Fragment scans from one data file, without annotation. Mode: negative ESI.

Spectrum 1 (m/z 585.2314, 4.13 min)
585.2321 100

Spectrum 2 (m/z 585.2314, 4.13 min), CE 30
165.0524 100

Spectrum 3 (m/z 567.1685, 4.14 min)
567.1692 100
502.1411 14
501.1382 56
494.2300 5
493.2275 21

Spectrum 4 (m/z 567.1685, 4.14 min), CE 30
96.8607 100
72.3693 59

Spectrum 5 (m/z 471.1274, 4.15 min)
471.1276 100

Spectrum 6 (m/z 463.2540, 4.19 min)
463.2540 100
455.2226 1
453.2239 2

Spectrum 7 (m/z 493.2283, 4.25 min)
493.2285 100

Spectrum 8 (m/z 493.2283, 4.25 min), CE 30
447.2205 100
71.0117 33

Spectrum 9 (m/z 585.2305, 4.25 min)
585.2306 100

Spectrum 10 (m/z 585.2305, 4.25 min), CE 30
150.0293 100
96.8603 74

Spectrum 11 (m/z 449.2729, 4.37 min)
449.2732 100

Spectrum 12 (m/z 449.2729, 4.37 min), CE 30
449.2727 100

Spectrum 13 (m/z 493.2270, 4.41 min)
493.2274 100

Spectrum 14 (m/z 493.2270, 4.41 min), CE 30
96.8615 100
72.1464 33
72.1420 45

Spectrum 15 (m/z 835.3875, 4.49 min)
835.3875 100

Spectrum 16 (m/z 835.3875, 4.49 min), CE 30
209.1161 100
96.8608 52

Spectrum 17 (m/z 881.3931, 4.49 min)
881.3931 100
838.3864 2
837.3961 10
836.3893 38
835.3875 93

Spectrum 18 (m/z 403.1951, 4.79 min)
403.1951 100
361.1843 1
358.1935 1
357.1893 4

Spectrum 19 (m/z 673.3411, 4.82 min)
673.3411 100

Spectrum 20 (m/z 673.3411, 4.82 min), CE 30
227.1265 10
209.1156 100
96.8614 23

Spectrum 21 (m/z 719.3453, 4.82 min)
719.3453 89
711.3145 2
710.3159 3
709.3114 7
675.3470 7
674.3414 30
673.3411 100

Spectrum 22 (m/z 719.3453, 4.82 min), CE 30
209.1151 100

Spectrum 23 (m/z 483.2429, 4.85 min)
483.2432 100
243.1767 2
242.1738 16

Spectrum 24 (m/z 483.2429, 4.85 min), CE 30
437.2352 100

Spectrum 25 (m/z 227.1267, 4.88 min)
227.1268 100

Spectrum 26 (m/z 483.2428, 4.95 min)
483.2435 100
438.2386 2
437.2357 8

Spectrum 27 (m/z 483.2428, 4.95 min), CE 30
437.2343 100

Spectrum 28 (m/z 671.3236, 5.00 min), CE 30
209.1155 100
207.0999 44

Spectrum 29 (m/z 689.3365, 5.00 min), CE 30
209.1155 100
171.0995 31
71.0114 36

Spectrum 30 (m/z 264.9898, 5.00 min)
264.9900 100
262.9925 14
260.9957 16
258.9993 14
257.0027 8
255.0049 12
253.0087 6
251.0110 4
249.0138 6
247.0179 4
